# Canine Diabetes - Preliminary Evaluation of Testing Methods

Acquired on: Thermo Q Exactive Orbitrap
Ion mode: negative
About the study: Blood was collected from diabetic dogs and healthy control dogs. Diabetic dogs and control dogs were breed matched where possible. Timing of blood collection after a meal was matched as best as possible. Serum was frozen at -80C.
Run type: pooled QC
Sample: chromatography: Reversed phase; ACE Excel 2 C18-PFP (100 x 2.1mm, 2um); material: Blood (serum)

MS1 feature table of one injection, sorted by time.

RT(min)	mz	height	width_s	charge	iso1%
0.68	344.954	3.7e4	2	-	-
0.68	347.070	3.7e4	2	-	-
0.68	274.036	3.6e4	1	-	-
0.68	364.104	3.5e4	1	-	-
0.68	154.991	3.3e4	2	-	-
0.68	391.971	3.1e4	2	-	-
0.69	279.994	2.0e5	2	-	-
0.69	279.082	1.9e5	2	-	-
0.69	189.999	1.5e5	3	-	-
0.69	299.086	1.3e5	1	-	-
0.69	277.131	1.2e5	1	-	-
0.69	317.063	9.8e4	2	-	-
0.69	323.072	9.7e4	2	-	-
0.69	126.021	9.6e4	2	-	-
0.69	188.000	7.5e4	2	-	-
0.69	155.048	7.3e4	2	-	-
0.69	184.087	7.2e4	2	-	-
0.69	142.005	6.8e4	5	-	-
0.69	295.055	6.8e4	2	-	-
0.69	264.081	5.2e4	2	-	-
0.69	112.004	4.9e4	4	-	-
0.69	313.011	4.9e4	2	-	-
0.69	344.905	4.6e4	1	-	-
0.69	345.119	4.5e4	1	-	-
0.69	224.117	4.2e4	1	-	-
0.69	118.992	4.2e4	3	-	-
0.69	295.968	4.0e4	2	-	-
0.69	284.938	3.9e4	1	-	-
0.69	321.121	3.7e4	1	-	-
0.69	207.061	3.7e4	1	-	-
0.69	236.065	3.5e4	2	-	-
0.69	258.061	3.5e4	1	-	-
0.69	247.020	3.5e4	2	-	-
0.69	225.970	3.4e4	2	-	-
0.69	278.081	3.3e4	1	-	-
0.69	161.995	3.2e4	2	-	-
0.69	115.040	3.1e4	2	-	-
0.69	118.965	2.9e4	1	-	-
0.69	290.136	1.8e5	1	-	-
0.69	148.955	1.6e5	3	-	-
0.69	114.020	1.5e5	3	-	-
0.69	306.113	1.0e5	1	-	-
0.69	130.015	9.8e4	4	-	-
0.69	148.983	9.7e4	2	-	-
0.69	269.108	9.5e4	1	-	-
0.69	243.041	8.4e4	2	-	-
0.69	93.995	8.4e4	2	-	-
0.69	241.092	6.7e4	2	-	-
0.69	354.179	6.1e4	1	-	-
0.69	131.083	5.6e4	2	-	-
0.69	146.020	5.1e4	2	-	-
0.69	99.020	4.9e4	2	-	-
0.69	293.105	4.9e4	1	-	-
0.69	215.088	4.5e4	2	-	-
0.69	341.027	4.3e4	2	-	-
0.69	226.067	4.3e4	1	-	-
0.69	280.048	4.2e4	1	-	-
0.69	89.075	4.1e4	2	-	-
0.69	335.019	4.1e4	1	-	-
0.69	328.906	4.0e4	1	-	-
0.69	211.985	3.5e4	1	-	-
0.69	152.002	3.4e4	2	-	-
0.69	292.941	3.4e4	2	-	-
0.69	82.954	3.2e4	1	-	-
0.69	152.047	3.2e4	1	-	-
0.69	122.008	3.2e4	1	-	-
0.69	270.110	3.1e4	1	-	-
0.69	324.963	3.1e4	2	-	-
0.69	339.045	3.0e4	1	-	-
0.69	190.052	1.7e5	1	-	-
0.69	228.078	7.8e4	2	-	-
0.69	240.927	6.0e4	2	-	-
0.69	370.868	5.8e4	2	-	-
0.69	402.928	5.6e4	1	-	-
0.69	297.972	5.5e4	2	-	-
0.69	278.930	5.4e4	2	-	-
0.69	292.891	5.3e4	2	-	-
0.69	248.089	4.7e4	1	-	-
0.69	128.980	4.6e4	1	-	-
0.69	158.979	4.3e4	2	-	-
0.69	226.019	3.7e4	1	-	-
0.69	204.957	3.4e4	2	-	-
0.69	296.941	3.4e4	2	-	-
0.69	258.039	3.3e4	1	-	-
0.69	268.943	2.9e4	1	-	-
0.70	138.038	2.0e5	1	-	-
0.70	184.044	2.0e5	1	-	-
0.70	310.902	1.9e5	2	1	20
0.70	188.913	1.8e5	2	-	-
0.70	140.986	1.4e5	2	-	-
0.70	353.095	1.4e5	2	-	-
0.70	206.026	9.7e4	1	-	-
0.70	316.014	9.0e4	1	-	-
0.70	340.930	8.3e4	2	-	-
0.70	312.943	7.9e4	2	-	-
0.70	275.089	7.2e4	2	-	-
0.70	173.957	6.5e4	2	-	-
0.70	198.936	6.1e4	3	-	-
0.70	418.905	5.9e4	2	-	-
0.70	234.042	5.7e4	1	-	-
0.70	102.019	5.4e4	2	-	-
0.70	74.024	5.0e4	2	-	-
0.70	356.906	4.9e4	2	-	-
0.70	219.010	4.5e4	1	-	-
0.70	86.007	2.9e4	3	-	-
0.70	228.960	2.0e5	3	-	-
0.70	218.946	1.8e5	2	-	-
0.70	277.113	1.5e5	2	-	-
0.70	191.995	1.5e5	1	-	-
0.70	263.099	1.3e5	2	-	-
0.70	210.931	1.2e5	2	-	-
0.70	231.955	1.2e5	2	-	-
0.70	200.018	1.1e5	1	-	-
0.70	256.955	1.1e5	2	-	-
0.70	321.103	9.5e4	1	-	-
0.70	322.898	8.0e4	2	-	-
0.70	103.003	7.8e4	4	-	-
0.70	224.071	7.5e4	3	-	-
0.70	262.952	7.3e4	2	-	-
0.70	255.030	6.8e4	1	-	-
0.70	201.968	6.7e4	3	-	-
0.70	331.988	5.8e4	1	-	-
0.70	115.015	5.8e4	2	-	-
0.70	293.087	5.7e4	1	-	-
0.70	144.923	5.5e4	2	-	-
0.70	253.966	4.4e4	1	-	-
0.70	263.053	4.3e4	1	-	-
0.70	240.911	3.7e4	1	-	-
0.70	160.025	3.3e4	1	-	-
0.70	88.901	3.2e4	3	-	-
0.71	244.007	1.4e5	2	-	-
0.71	262.936	1.4e5	1	-	-
0.71	266.991	1.1e5	1	-	-
0.71	312.997	1.1e5	1	-	-
0.71	400.897	8.7e4	2	1	26
0.71	88.040	8.4e4	2	-	-
0.71	101.024	5.1e4	3	-	-
0.71	271.004	4.5e4	1	-	-
0.71	117.019	4.4e4	2	-	-
0.71	215.982	4.4e4	1	-	-
0.71	254.939	4.3e4	1	-	-
0.71	228.940	3.7e4	1	-	-
0.71	165.992	1.8e5	1	-	-
0.71	310.981	1.7e5	2	1	14
0.71	102.957	1.6e5	1	-	-
0.71	406.954	1.6e5	1	1	19
0.71	88.965	1.5e5	3	-	-
0.71	350.114	1.1e5	1	-	-
0.71	115.004	1.0e5	2	-	-
0.71	79.957	1.0e5	2	-	-
0.71	249.022	9.8e4	1	-	-
0.71	186.965	9.8e4	2	-	-
0.71	180.899	9.3e4	1	-	-
0.71	267.084	7.2e4	1	-	-
0.71	176.936	5.7e4	3	-	-
0.71	104.954	5.3e4	1	-	-
0.71	337.076	4.9e4	2	-	-
0.71	136.910	4.7e4	1	-	-
0.71	354.022	4.5e4	1	-	-
0.71	196.036	4.4e4	1	-	-
0.71	422.959	4.4e4	1	-	-
0.71	195.997	3.6e4	1	-	-
0.71	182.896	3.5e4	1	-	-
0.71	435.996	3.3e4	1	-	-
0.71	307.929	3.1e4	1	-	-
0.71	346.879	2.1e5	1	1	20
0.71	174.015	2.0e5	1	-	-
0.71	173.009	2.0e5	1	-	-
0.71	316.986	1.1e5	1	-	-
0.71	170.871	1.0e5	1	-	-
0.71	132.970	9.5e4	2	-	-
0.71	180.881	9.4e4	1	-	-
0.71	129.019	9.1e4	1	-	-
0.71	222.935	8.6e4	3	-	-
0.71	286.912	7.7e4	2	-	-
0.71	183.963	7.3e4	1	-	-
0.71	245.983	7.2e4	2	-	-
0.71	437.045	7.1e4	1	-	-
0.71	116.025	7.1e4	2	-	-
0.71	320.020	5.5e4	1	-	-
0.71	389.089	5.5e4	1	-	-
0.71	85.029	5.3e4	1	-	-
0.71	214.861	5.2e4	1	-	-
0.71	230.937	5.0e4	1	-	-
0.71	341.945	5.0e4	1	-	-
0.71	388.944	4.9e4	1	-	-
0.71	217.987	4.5e4	2	-	-
0.71	288.910	4.3e4	1	-	-
0.71	130.957	4.0e4	2	-	-
0.71	118.987	3.9e4	2	-	-
0.71	218.048	3.9e4	2	-	-
0.71	438.933	3.9e4	1	-	-
0.71	267.003	3.8e4	2	-	-
0.71	451.970	3.8e4	1	-	-
0.71	364.888	3.6e4	1	-	-
0.71	266.944	3.3e4	2	-	-
0.71	400.976	3.2e4	1	-	-
0.71	479.085	3.1e4	1	-	-
0.71	160.035	2.9e4	1	-	-
0.72	214.978	2.0e5	2	2	13
